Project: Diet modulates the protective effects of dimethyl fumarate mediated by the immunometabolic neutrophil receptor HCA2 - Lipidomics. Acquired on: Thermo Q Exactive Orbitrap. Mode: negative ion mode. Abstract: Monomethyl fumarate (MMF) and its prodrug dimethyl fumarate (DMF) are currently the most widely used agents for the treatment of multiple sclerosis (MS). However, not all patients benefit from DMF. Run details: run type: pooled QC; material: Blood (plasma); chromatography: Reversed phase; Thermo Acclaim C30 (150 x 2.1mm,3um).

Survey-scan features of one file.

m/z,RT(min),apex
1749.160,10.89,2.0e5
1002.526,10.89,2.0e5
2627.713,10.89,1.9e5
1810.117,10.89,1.8e5
1812.119,10.89,1.6e5
2602.712,10.89,1.4e5
2600.713,10.89,1.3e5
1878.107,10.89,1.2e5
2677.722,10.95,3.9e5
864.612,10.95,3.4e5
2746.709,10.95,3.4e5
1722.140,10.95,2.7e5
1004.582,10.95,2.1e5
1790.127,10.95,1.9e5
853.933,10.95,1.8e5
2532.723,10.95,1.8e5
2521.756,10.95,1.5e5
862.561,10.95,1.1e5
2688.693,10.95,9.9e4
1818.132,11.01,3.9e5
2005.116,11.01,2.8e5
2508.736,11.01,1.8e5
2654.724,11.01,1.8e5
939.571,11.01,1.5e5
914.547,11.01,1.4e5
2695.704,11.01,1.2e5
1858.118,11.01,1.2e5
2671.700,11.01,1.1e5
2668.707,11.01,9.7e4
2594.713,11.01,7.7e4
1844.145,11.05,2.9e5
1835.136,11.05,2.7e5
1912.133,11.05,2.1e5
840.610,11.05,1.7e5
2620.729,11.05,9.8e4
1742.139,11.12,3.6e5
2527.723,11.12,3.0e5
2630.727,11.12,2.3e5
1727.151,11.12,1.9e5
2483.744,11.12,1.4e5
1809.130,11.12,1.3e5
2552.732,11.12,1.1e5
2460.727,11.16,3.5e5
829.963,11.16,3.0e5
1762.114,11.16,2.3e5
1044.514,11.16,2.0e5
2375.755,11.16,1.9e5
1078.769,11.16,1.5e5
538.521,11.16,1.3e5
2617.688,11.16,1.2e5
584.525,11.16,1.1e5
266.981,11.23,2.8e5
1633.173,11.23,2.7e5
267.092,11.23,2.3e5
266.869,11.23,1.9e5
838.557,11.23,1.9e5
2391.746,11.23,1.6e5
944.572,11.23,1.4e5
2418.755,11.23,1.3e5
274.535,11.23,1.3e5
2622.722,11.23,1.2e5
274.646,11.23,1.2e5
274.423,11.23,1.0e5
274.527,11.23,8.3e4
1698.190,11.28,2.2e5
2487.751,11.28,1.9e5
2554.736,11.28,1.1e5
282.088,11.28,6.8e4
2337.714,11.33,3.1e5
862.597,11.33,3.0e5
2673.713,11.33,2.8e5
960.549,11.33,2.5e5
792.557,11.33,2.0e5
850.563,11.33,1.6e5
1677.146,11.33,1.5e5
1766.182,11.33,1.4e5
2597.702,11.33,1.3e5
1815.137,11.33,1.2e5
842.594,11.37,3.0e5
980.585,11.37,2.9e5
1757.089,11.37,2.3e5
1743.137,11.37,1.9e5
1649.161,11.37,1.9e5
1769.151,11.37,1.7e5
2741.687,11.37,1.5e5
2623.716,11.37,1.1e5
1902.146,11.37,1.0e5
852.577,11.37,8.6e4
1883.122,11.37,7.2e4
888.551,11.42,3.8e5
1956.122,11.42,3.3e5
931.554,11.42,3.3e5
970.505,11.42,2.5e5
915.572,11.42,2.0e5
1811.123,11.42,1.9e5
983.558,11.42,1.7e5
1718.149,11.42,1.7e5
1038.493,11.42,1.6e5
1028.538,11.42,1.5e5
1844.146,11.42,1.4e5
